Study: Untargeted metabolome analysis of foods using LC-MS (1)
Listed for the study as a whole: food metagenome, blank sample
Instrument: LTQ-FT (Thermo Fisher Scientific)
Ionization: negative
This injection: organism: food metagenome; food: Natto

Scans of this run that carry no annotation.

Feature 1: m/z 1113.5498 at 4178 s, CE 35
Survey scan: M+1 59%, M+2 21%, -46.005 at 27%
	698.5781 <55>
	699.5026 <100>
	941.6254 <80>
	972.8466 <51>
	996.5323 <56>
	997.2653 <83>
	1025.4536 <50>
	1071.6602 <85>
	1091.4740 <59>
	1097.7579 <59>

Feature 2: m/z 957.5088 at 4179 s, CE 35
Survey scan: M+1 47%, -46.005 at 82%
	525.4150 <48>
	597.5128 <34>
	795.5467 <17>
	855.6754 <15>
	883.7110 <21>
	895.5574 <29>
	912.6393 <35>
	913.6340 <22>
	930.7007 <16>
	939.4216 <100>

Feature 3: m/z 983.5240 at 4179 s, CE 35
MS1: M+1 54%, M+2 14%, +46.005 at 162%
	615.5659 <10>
	733.5115 <29>
	734.5746 <11>
	879.5087 <100>
	880.5239 <36>
	923.5273 <18>
	924.5955 <8>
	941.5679 <51>
	942.5466 <23>
	965.4648 <10>

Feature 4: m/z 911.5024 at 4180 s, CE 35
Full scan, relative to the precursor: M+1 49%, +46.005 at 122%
	437.4178 <16>
	457.3784 <29>
	525.5106 <40>
	597.4213 <13>
	615.4489 <84>
	703.4078 <15>
	747.5342 <10>
	765.5369 <100>
	849.5120 <18>
	893.4661 <96>

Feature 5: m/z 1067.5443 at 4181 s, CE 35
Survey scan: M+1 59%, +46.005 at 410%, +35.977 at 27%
	563.5361 <11>
	583.5460 <19>
	651.5199 <39>
	723.4299 <14>
	733.5679 <14>
	741.5076 <35>
	879.5874 <26>
	921.4318 <22>
	967.6357 <100>
	1049.4230 <97>

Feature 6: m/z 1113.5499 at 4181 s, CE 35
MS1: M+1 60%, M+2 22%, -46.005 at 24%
	801.8534 <27>
	941.4711 <100>
	945.0278 <19>
	988.2300 <30>
	997.1204 <17>
	1007.5360 <23>
	1025.5574 <27>
	1053.7654 <23>
	1097.2997 <45>
	1100.6248 <22>

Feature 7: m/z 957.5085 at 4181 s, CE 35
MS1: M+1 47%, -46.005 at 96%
	525.6173 <17>
	687.4979 <14>
	733.5567 <18>
	777.4570 <15>
	816.8381 <33>
	857.7199 <14>
	895.5441 <93>
	913.4986 <25>
	933.0084 <19>
	939.3574 <100>

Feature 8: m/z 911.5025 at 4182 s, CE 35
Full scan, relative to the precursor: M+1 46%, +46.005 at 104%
	437.4025 <28>
	457.4609 <50>
	525.4340 <54>
	571.4501 <10>
	597.5201 <23>
	615.5112 <100>
	703.3902 <30>
	765.4609 <98>
	849.5628 <20>
	893.4555 <81>

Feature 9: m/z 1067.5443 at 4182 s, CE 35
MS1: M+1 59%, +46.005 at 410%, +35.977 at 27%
	583.5410 <32>
	651.5114 <58>
	733.3985 <29>
	741.4860 <50>
	879.5618 <39>
	921.4783 <36>
	967.5543 <97>
	968.6450 <71>
	1049.5071 <100>
	1050.5557 <66>

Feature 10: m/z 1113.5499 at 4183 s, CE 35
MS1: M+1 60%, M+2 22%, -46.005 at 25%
	389.2666 <21>
	698.6305 <50>
	883.5087 <22>
	921.9917 <24>
	982.1547 <100>
	997.4600 <89>
	1025.6172 <22>
	1070.9958 <35>
	1093.2075 <37>
	1096.8958 <67>

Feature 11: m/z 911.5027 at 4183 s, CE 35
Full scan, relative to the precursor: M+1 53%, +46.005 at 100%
	437.4520 <28>
	457.4187 <31>
	525.5562 <48>
	597.3610 <9>
	615.4952 <75>
	703.4161 <37>
	747.4893 <14>
	765.5146 <97>
	849.4387 <15>
	893.6030 <100>

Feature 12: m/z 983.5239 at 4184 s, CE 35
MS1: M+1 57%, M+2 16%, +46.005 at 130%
	615.5072 <12>
	733.5112 <31>
	734.6213 <13>
	795.4926 <13>
	879.5046 <100>
	880.5040 <51>
	923.5583 <23>
	941.5488 <62>
	942.5811 <32>
	965.4753 <14>

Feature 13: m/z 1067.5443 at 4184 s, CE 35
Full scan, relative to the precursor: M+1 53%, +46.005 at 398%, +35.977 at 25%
	651.5102 <49>
	652.6295 <27>
	741.4742 <40>
	879.4114 <31>
	880.4979 <29>
	921.5209 <35>
	967.5730 <100>
	968.5775 <91>
	1049.5168 <96>
	1050.4995 <91>

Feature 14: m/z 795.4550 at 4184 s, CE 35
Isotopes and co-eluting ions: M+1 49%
	437.4100 <17>
	438.4035 <13>
	457.3887 <38>
	458.4631 <9>
	525.5662 <31>
	526.6094 <10>
	553.4297 <9>
	615.4901 <100>
	616.5757 <46>
	633.4993 <17>

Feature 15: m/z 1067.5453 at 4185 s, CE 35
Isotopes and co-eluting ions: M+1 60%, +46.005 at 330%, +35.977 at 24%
	651.5066 <42>
	652.5577 <30>
	733.4214 <26>
	741.4507 <47>
	879.4093 <37>
	921.5786 <30>
	967.5476 <100>
	968.6201 <79>
	1049.4166 <86>
	1050.4465 <68>

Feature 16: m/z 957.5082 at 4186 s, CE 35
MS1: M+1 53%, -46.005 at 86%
	598.4286 <31>
	796.6171 <15>
	895.6973 <17>
	896.6094 <31>
	909.2539 <18>
	914.0526 <26>
	914.8655 <32>
	936.3950 <17>
	939.7753 <34>
	940.4852 <100>

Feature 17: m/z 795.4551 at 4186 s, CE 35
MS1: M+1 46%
	437.4413 <22>
	457.4087 <43>
	458.3691 <17>
	525.5431 <28>
	526.5536 <7>
	615.4653 <100>
	616.4008 <45>
	633.4763 <12>
	634.5161 <7>
	751.3918 <11>

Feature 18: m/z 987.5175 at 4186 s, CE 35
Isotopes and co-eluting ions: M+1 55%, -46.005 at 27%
	435.8096 <41>
	645.4326 <44>
	761.2751 <44>
	925.5261 <34>
	943.9346 <56>
	945.6188 <38>
	946.7513 <100>
	958.5378 <53>
	969.8496 <80>
	970.7740 <72>

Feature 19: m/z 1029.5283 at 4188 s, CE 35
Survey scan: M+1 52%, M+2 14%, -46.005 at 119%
	504.1594 <22>
	737.1538 <21>
	759.2816 <22>
	842.2668 <40>
	870.3494 <24>
	913.1416 <40>
	975.0222 <100>
	984.7246 <62>
	985.6094 <50>
	1007.0819 <36>

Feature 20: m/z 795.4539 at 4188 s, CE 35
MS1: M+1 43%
	409.4721 <7>
	437.4747 <14>
	457.4661 <18>
	525.4301 <17>
	553.5595 <9>
	615.4545 <100>
	616.4822 <27>
	633.4323 <9>
	751.4471 <6>
	752.5365 <7>

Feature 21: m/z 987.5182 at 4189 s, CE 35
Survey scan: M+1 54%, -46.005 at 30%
	632.1209 <47>
	799.4733 <59>
	883.7217 <85>
	892.9121 <50>
	926.4611 <56>
	944.1355 <76>
	945.0056 <57>
	965.8842 <97>
	970.5547 <100>
	974.3940 <93>

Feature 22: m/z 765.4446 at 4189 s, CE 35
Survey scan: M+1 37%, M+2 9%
	425.4734 <31>
	437.4946 <16>
	457.3819 <23>
	525.4703 <4>
	551.6341 <3>
	553.5298 <7>
	615.4918 <100>
	633.5765 <7>
	665.5464 <3>
	747.3713 <7>

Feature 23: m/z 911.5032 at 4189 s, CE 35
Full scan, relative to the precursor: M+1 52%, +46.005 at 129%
	457.3873 <45>
	525.4573 <28>
	597.3591 <17>
	615.4675 <97>
	616.4800 <28>
	703.3680 <30>
	765.4805 <87>
	766.5682 <47>
	893.4731 <100>
	894.5056 <42>

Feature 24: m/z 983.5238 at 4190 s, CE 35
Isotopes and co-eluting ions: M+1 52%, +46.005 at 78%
	457.4594 <7>
	525.5881 <8>
	597.4108 <5>
	615.4550 <15>
	733.4373 <31>
	795.5552 <10>
	879.4803 <100>
	923.5697 <18>
	941.5500 <59>
	965.5072 <13>

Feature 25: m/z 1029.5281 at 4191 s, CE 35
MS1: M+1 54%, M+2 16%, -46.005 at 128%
	355.2548 <27>
	443.3038 <38>
	480.4824 <22>
	641.4534 <49>
	821.6401 <27>
	949.5193 <25>
	984.6298 <95>
	998.8074 <100>
	999.6033 <34>
	1011.5928 <50>

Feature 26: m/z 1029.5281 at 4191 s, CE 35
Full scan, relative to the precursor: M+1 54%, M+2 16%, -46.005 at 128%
	806.2720 <46>
	889.7394 <41>
	901.6674 <55>
	918.1797 <35>
	928.6685 <36>
	971.5804 <31>
	986.5562 <100>
	997.4741 <32>
	1000.7806 <85>
	1012.4072 <43>

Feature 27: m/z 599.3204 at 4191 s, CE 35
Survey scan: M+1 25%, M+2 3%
	222.9715 <3>
	241.0731 <30>
	283.2894 <100>
	315.1511 <29>
	419.2448 <38>

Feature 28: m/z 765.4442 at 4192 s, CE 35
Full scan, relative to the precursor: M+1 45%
	425.4238 <30>
	437.4543 <30>
	457.4209 <31>
	479.4181 <4>
	525.5547 <10>
	553.5414 <7>
	615.4742 <100>
	633.6129 <5>
	734.5011 <4>
	747.1996 <8>

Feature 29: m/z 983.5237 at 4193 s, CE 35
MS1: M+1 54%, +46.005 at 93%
	437.2799 <7>
	457.4767 <10>
	525.4363 <13>
	615.5629 <11>
	733.4474 <28>
	795.3646 <12>
	879.5972 <100>
	923.4304 <26>
	941.5037 <54>
	965.5493 <22>

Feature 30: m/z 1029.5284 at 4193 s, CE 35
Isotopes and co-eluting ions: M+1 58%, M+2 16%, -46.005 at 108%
	604.4397 <17>
	717.8460 <17>
	812.7797 <19>
	852.5227 <15>
	853.5970 <16>
	942.5425 <17>
	985.0427 <100>
	985.7633 <29>
	1011.2754 <61>
	1011.9326 <29>
